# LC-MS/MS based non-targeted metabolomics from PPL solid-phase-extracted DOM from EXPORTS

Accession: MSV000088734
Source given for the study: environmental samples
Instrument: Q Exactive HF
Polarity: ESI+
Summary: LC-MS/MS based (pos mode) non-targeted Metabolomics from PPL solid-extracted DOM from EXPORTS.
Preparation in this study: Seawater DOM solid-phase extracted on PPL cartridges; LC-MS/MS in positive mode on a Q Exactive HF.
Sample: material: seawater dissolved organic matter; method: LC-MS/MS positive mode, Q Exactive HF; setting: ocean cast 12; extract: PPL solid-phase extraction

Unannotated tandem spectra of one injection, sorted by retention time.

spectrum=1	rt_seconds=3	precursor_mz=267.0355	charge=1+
Mass I(rel)
73.047 100.0
91.058 86.1
211.027 5.8
225.043 5.9
227.022 10.5
229.002 34.4
247.012 5.1
248.988 5.5
251.004 8.3
252.984 25.8
265.020 22.3
267.035 21.6

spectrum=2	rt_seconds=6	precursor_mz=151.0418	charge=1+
Mass I(rel)
67.902 24.3
69.058 28.7
73.047 31.1
91.058 72.4
95.049 32.7
95.086 67.8
100.936 72.0
105.070 35.5
109.065 41.6
109.102 26.4
151.042 100.0

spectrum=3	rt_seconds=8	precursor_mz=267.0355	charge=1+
Mass I(rel)
73.047 100.0
91.058 79.6
211.027 5.9
225.043 6.6
227.022 11.2
229.002 37.4
247.012 5.5
248.989 4.9
251.005 7.0
252.983 24.6
265.020 22.8
267.035 20.1

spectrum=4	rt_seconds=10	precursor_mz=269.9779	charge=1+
Mass I(rel)
73.047 91.9
74.047 31.3
74.051 26.7
75.044 36.3
78.890 20.3
91.058 100.0
93.055 32.8
230.997 24.6
232.002 22.3
267.996 44.5

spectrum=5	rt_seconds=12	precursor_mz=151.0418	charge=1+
Mass I(rel)
73.047 38.7
75.027 30.2
81.070 44.0
91.058 36.2
93.054 33.3
95.086 59.0
100.936 48.2
105.070 22.2
109.065 23.7
109.101 29.9
123.080 29.3
151.041 100.0

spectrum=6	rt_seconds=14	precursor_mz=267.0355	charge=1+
Mass I(rel)
73.047 100.0
91.058 88.4
114.074 4.2
211.027 6.7
225.043 4.7
227.022 11.9
229.002 35.9
247.012 6.4
248.989 4.6
251.005 8.2
252.983 25.7
265.020 23.8
267.035 22.8

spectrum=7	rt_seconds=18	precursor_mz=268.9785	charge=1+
Mass I(rel)
147.083 2.5
221.884 3.3
225.156 4.2
268.978 100.0

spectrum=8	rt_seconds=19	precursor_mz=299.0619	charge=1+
Mass I(rel)
66.927 5.8
112.109 5.6
267.000 6.6
283.032 12.3
299.062 100.0

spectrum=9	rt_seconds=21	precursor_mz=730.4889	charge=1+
Mass I(rel)
74.097 100.0
147.186 14.4
183.162 91.9
185.159 16.7
292.227 5.8

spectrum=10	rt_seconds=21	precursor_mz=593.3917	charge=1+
Mass I(rel)
74.097 100.0
147.186 10.9
183.162 45.6
185.159 10.3
218.220 12.8
303.324 4.8

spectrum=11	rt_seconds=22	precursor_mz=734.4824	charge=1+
Mass I(rel)
71.876 4.2
74.097 100.0
147.186 17.5
183.162 63.9
185.159 55.5
186.161 5.0
303.328 5.7
394.073 4.6

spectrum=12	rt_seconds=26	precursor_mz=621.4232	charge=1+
Mass I(rel)
74.097 100.0
147.186 9.2
183.162 55.4
185.159 13.7

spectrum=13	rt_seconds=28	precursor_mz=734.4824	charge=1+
Mass I(rel)
74.097 100.0
147.186 11.7
183.162 54.8
185.159 53.8
303.324 11.8

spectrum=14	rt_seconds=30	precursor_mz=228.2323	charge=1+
Mass I(rel)
57.071 3.7
61.055 3.2
130.017 10.1
144.817 2.9
171.000 3.8
181.961 9.6
182.957 10.4
184.941 4.4
194.985 3.8
202.951 5.6
204.931 29.6
204.949 4.1
222.914 7.5
222.941 14.9
222.980 8.0
228.232 100.0

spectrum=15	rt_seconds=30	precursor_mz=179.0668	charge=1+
Mass I(rel)
115.024 12.5
133.035 89.0
138.040 5.8
151.045 45.3
156.051 100.0
174.061 40.9
179.065 15.6

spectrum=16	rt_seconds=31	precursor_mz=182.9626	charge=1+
Mass I(rel)
98.978 9.4
116.989 20.5
126.973 4.2
134.999 59.0
144.983 15.0
153.010 30.5
162.994 100.0
172.978 10.9

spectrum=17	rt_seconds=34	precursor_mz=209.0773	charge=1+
Mass I(rel)
140.056 7.3
158.066 52.2
162.994 16.1
168.051 7.5
176.077 29.4
186.061 100.0
204.072 20.3
209.077 7.3

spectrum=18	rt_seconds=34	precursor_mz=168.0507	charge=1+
Mass I(rel)
128.020 5.1
140.056 9.9
158.066 100.0
162.994 10.4

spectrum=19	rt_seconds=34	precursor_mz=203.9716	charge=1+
Mass I(rel)
82.014 9.1
83.015 27.1
100.025 25.4
101.026 82.9
118.035 8.3
119.036 38.3
137.997 7.7
158.989 4.2
165.992 15.0
175.977 5.1
179.981 10.2
180.961 4.5
180.982 50.1
186.062 5.0
193.988 53.7
197.992 14.4
198.969 7.0
198.993 100.0
203.973 7.5

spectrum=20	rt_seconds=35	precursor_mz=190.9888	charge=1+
Mass I(rel)
68.983 19.8
82.014 10.3
86.993 26.3
100.025 21.6
105.004 26.1
110.009 16.0
118.035 7.4
123.014 4.3
128.019 100.0
129.021 17.4
130.017 10.7
146.030 26.9
147.031 5.2
151.036 5.9
162.994 6.8
173.977 5.3
176.980 8.3
180.960 40.9
185.986 23.3
190.989 40.1

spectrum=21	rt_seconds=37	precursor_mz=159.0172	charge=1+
Mass I(rel)
58.954 12.2
99.980 24.6
117.991 88.1
136.001 100.0
141.006 5.9
154.012 5.6
159.017 8.8

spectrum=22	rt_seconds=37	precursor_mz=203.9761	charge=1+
Mass I(rel)
68.983 13.8
82.014 6.3
83.015 6.5
86.993 15.6
100.025 15.0
101.026 11.8
105.004 15.4
110.009 7.0
118.035 7.3
119.036 5.9
128.019 47.7
134.954 4.6
146.030 11.2
152.965 4.1
180.960 100.0
180.981 7.8
198.926 29.1
198.971 13.9
198.993 18.2
203.977 12.6

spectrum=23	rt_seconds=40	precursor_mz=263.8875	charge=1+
Mass I(rel)
64.016 100.0
80.949 22.3
240.981 6.4
258.882 6.2

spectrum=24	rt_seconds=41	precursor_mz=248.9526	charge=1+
Mass I(rel)
80.949 7.3
86.993 5.6
96.922 17.9
100.025 4.9
110.009 10.0
112.007 5.6
128.019 47.1
129.021 4.4
130.017 28.4
146.030 12.7
148.027 4.9
184.911 5.5
201.924 4.1
202.921 100.0
211.953 12.1
220.931 61.5
225.937 43.2
238.941 4.8
243.948 20.7

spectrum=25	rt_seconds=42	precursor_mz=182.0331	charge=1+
Mass I(rel)
58.954 12.1
99.980 27.3
102.022 6.8
117.991 99.2
136.001 100.0
141.006 8.8
159.017 15.8

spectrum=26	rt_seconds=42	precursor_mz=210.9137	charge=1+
Mass I(rel)
68.983 12.7
82.946 100.0
89.030 29.1
90.022 13.0
93.877 14.7
123.882 12.2
128.019 27.8
132.072 74.0
160.064 41.1
178.073 26.6
182.957 50.4
188.059 77.4
206.069 16.4

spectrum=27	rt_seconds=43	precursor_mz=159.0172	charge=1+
Mass I(rel)
58.954 13.6
99.980 25.6
117.991 87.8
136.001 100.0
141.007 5.3
154.012 4.9
159.017 10.1

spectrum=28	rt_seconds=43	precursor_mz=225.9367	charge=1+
Mass I(rel)
68.983 6.6
82.014 5.8
86.994 6.8
88.991 6.4
100.025 8.5
102.022 5.9
105.004 4.3
110.009 8.4
117.991 8.0
122.059 5.5
128.020 62.4
130.017 30.7
136.002 6.9
146.030 16.2
148.027 6.5
161.940 6.6
179.950 12.5
184.910 5.5
202.921 100.0
211.954 6.7
220.931 57.9
220.982 10.7
225.936 26.0

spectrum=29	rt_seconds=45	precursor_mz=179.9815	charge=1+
Mass I(rel)
82.014 37.7
100.025 100.0
118.035 43.3
123.041 4.8
174.976 4.3
179.981 29.8

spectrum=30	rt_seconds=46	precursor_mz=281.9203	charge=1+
Mass I(rel)
64.016 100.0
166.034 4.5
183.982 4.2
220.008 7.7
220.028 5.2
